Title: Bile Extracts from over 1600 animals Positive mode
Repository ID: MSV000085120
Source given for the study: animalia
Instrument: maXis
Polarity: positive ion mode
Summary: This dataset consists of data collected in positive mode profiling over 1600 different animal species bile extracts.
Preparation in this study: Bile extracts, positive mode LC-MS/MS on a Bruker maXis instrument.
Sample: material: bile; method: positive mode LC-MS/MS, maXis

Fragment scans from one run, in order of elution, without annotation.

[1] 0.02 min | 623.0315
289.942:62 291.938:45 331.952:116 351.961:104 353.956:46 373.965:47 393.970:201 395.970:44 413.976:147 415.974:159 455.991:174 457.980:57 475.992:194 477.989:354 540.005:999 541.010:132 558.018:342 623.032:960

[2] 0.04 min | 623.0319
125.993:46 289.946:68 291.938:52 331.955:130 351.958:90 353.955:44 393.972:199 413.980:124 415.974:138 455.986:175 457.981:51 475.994:214 477.989:377 478.990:45 540.007:999 541.008:135 558.016:314 623.031:910

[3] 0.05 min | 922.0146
142.925:33 378.827:30 565.983:35 622.039:33 789.974:57 922.016:999

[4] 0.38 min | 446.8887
104.997:76 106.955:327 108.955:111 135.005:89 158.967:307 174.940:749 181.013:426 184.982:999 200.958:87 226.952:224 239.995:74 242.930:483 252.968:112 261.984:71 311.001:68 311.032:106 312.041:88 313.044:121

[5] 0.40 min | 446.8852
106.954:999 146.102:68 158.966:254 174.941:647 176.036:103 176.935:115 181.010:879 184.947:98 184.982:414 200.947:71 224.960:69 226.937:94 242.924:493 252.963:171 311.008:87 313.032:110 313.056:168 320.058:77

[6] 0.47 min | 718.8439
158.967:190 174.943:152 190.918:41 226.953:576 242.866:65 242.926:999 243.930:58 244.927:100 258.901:64 280.099:75 310.914:103 362.923:62 378.891:109 446.885:61

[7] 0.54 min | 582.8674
106.955:215 158.969:200 163.038:127 174.939:301 176.030:75 177.022:108 179.011:150 221.027:125 226.950:544 232.893:77 242.928:999 254.048:90 270.014:92 280.094:99 309.959:68 311.056:65 334.030:68 378.891:114

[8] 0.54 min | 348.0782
104.113:182 148.916:54 159.036:92 160.002:103 163.031:66 177.051:131 178.014:53 186.040:73 188.004:65 198.974:88 212.988:69 214.001:63 221.019:999 222.023:72 263.049:114 264.063:78 280.099:144 315.116:55

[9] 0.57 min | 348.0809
104.113:213 124.941:45 136.064:65 144.991:47 155.021:46 159.019:66 171.972:43 177.053:93 198.975:152 202.086:55 212.986:56 213.022:75 221.017:999 249.074:43 263.055:89 280.088:208 281.065:45 282.013:68

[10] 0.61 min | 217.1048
116.072:66 140.081:117 144.096:45 177.049:40 184.075:43 186.092:93 215.140:41 217.104:999

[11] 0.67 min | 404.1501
112.053:17 135.003:15 177.021:18 202.033:11 221.011:19 224.093:12 241.975:12 242.097:101 250.018:12 266.072:19 287.064:19 287.110:219 288.112:33 327.097:11 333.103:31 334.115:19 402.103:44 404.149:999

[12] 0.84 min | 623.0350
125.996:77 329.957:60 331.953:115 351.959:86 353.956:65 393.968:195 413.983:129 415.976:144 455.991:205 457.980:76 475.992:189 477.990:427 478.970:58 540.004:999 540.998:152 557.975:116 558.020:239 623.028:898

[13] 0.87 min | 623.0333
287.949:78 289.946:88 331.955:164 349.960:71 351.959:86 393.971:209 395.960:73 413.971:117 415.968:166 455.981:232 457.987:69 475.990:245 477.984:303 478.970:69 540.005:999 541.013:106 558.014:357 623.032:927

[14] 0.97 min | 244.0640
95.027:49 108.015:330 108.997:43 110.067:45 112.026:55 112.053:966 113.056:65 126.023:999 128.023:54 141.086:42 141.105:86 153.057:45 169.093:49 199.151:48 201.068:51

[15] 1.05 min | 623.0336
125.992:57 289.946:68 290.923:57 331.955:104 351.959:98 353.953:74 393.970:229 395.969:62 413.975:143 415.976:143 455.986:218 457.981:60 475.993:253 477.990:413 540.005:999 541.010:132 558.016:328 623.031:912

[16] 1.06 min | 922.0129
107.051:39 134.061:48 288.030:86 301.005:42 303.146:36 308.115:42 313.069:36 392.135:51 414.124:47 491.108:37 553.070:49 922.008:999

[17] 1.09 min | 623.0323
287.950:50 289.943:78 290.931:52 331.951:116 351.961:84 393.973:223 395.968:50 413.977:147 415.971:113 455.988:176 457.989:69 475.994:247 477.990:322 478.990:55 540.005:999 541.012:104 558.015:336 623.031:949

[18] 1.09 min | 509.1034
126.024:159 134.038:110 136.046:79 148.006:552 149.012:84 192.037:91 208.059:63 221.092:74 248.044:63 251.049:58 265.010:67 266.001:102 266.045:999 266.080:239 267.053:81 268.046:109 269.123:81 288.027:72

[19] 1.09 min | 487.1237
108.013:49 112.055:111 126.024:999 127.025:42 244.063:351 245.062:48

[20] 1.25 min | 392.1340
109.076:61 133.100:99 146.096:68 148.006:226 162.057:76 192.077:78 192.107:69 207.095:84 210.111:62 253.060:62 261.102:72 267.060:87 267.122:999 268.126:114 269.125:181 295.129:66 348.146:59 392.129:137

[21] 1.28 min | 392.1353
112.051:47 148.005:86 162.058:46 196.069:40 213.067:42 266.138:88 267.119:999 268.118:112 269.139:114 273.112:61 392.138:93

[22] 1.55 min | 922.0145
232.059:33 488.021:41 503.141:34 653.177:46 922.011:999

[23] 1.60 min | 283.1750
111.067:46 124.082:44 126.024:141 130.068:999 131.072:118 134.061:42 136.060:92 138.051:50 150.078:84 164.113:42 178.047:67 206.111:42 220.111:47 232.069:42 249.132:49

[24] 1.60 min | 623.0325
289.944:65 291.937:46 331.953:98 351.960:67 353.957:45 393.972:219 395.968:45 413.976:142 415.973:164 455.989:190 457.985:61 475.993:228 477.990:339 478.980:51 540.007:978 541.007:109 558.015:351 623.032:999

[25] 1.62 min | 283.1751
95.061:82 126.021:100 130.068:999 131.070:147 133.096:61 135.087:59 136.060:144 136.076:107 137.058:72 147.089:65 150.077:61 165.061:69 192.057:70 207.131:61 208.152:68 209.125:71 221.073:68 222.087:79

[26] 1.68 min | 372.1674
95.077:104 95.092:80 123.082:74 125.989:78 126.023:999 138.059:82 141.092:56 168.075:88 189.065:94 189.091:56 195.102:56 197.081:128 220.064:70 230.098:61 241.123:56 248.093:249 266.115:116 292.141:60

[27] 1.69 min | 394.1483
107.056:58 124.069:57 125.067:57 126.015:63 148.002:151 150.084:62 163.022:73 167.157:52 184.097:64 187.064:51 214.085:76 220.136:127 269.137:999 270.135:72 275.084:57 288.092:52 336.132:68 394.152:162

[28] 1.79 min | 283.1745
117.066:42 120.047:60 125.060:80 126.021:82 130.068:999 131.069:146 133.084:91 136.050:43 136.068:120 137.088:55 164.101:52 194.027:44 218.077:42 223.094:44

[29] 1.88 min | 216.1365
116.937:97 118.933:72 119.026:61 120.949:45 140.074:54 143.946:171 144.950:47 145.966:74 170.958:403 171.945:44 172.958:162 174.936:45 174.977:59 175.953:42 198.921:119 198.952:999 200.950:263

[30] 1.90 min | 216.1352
112.082:60 116.937:131 118.954:92 119.019:73 120.043:58 120.064:72 143.943:167 145.948:183 153.104:63 170.956:685 171.957:63 172.956:242 172.975:425 174.922:103 174.969:173 198.951:999 200.949:514 206.016:64
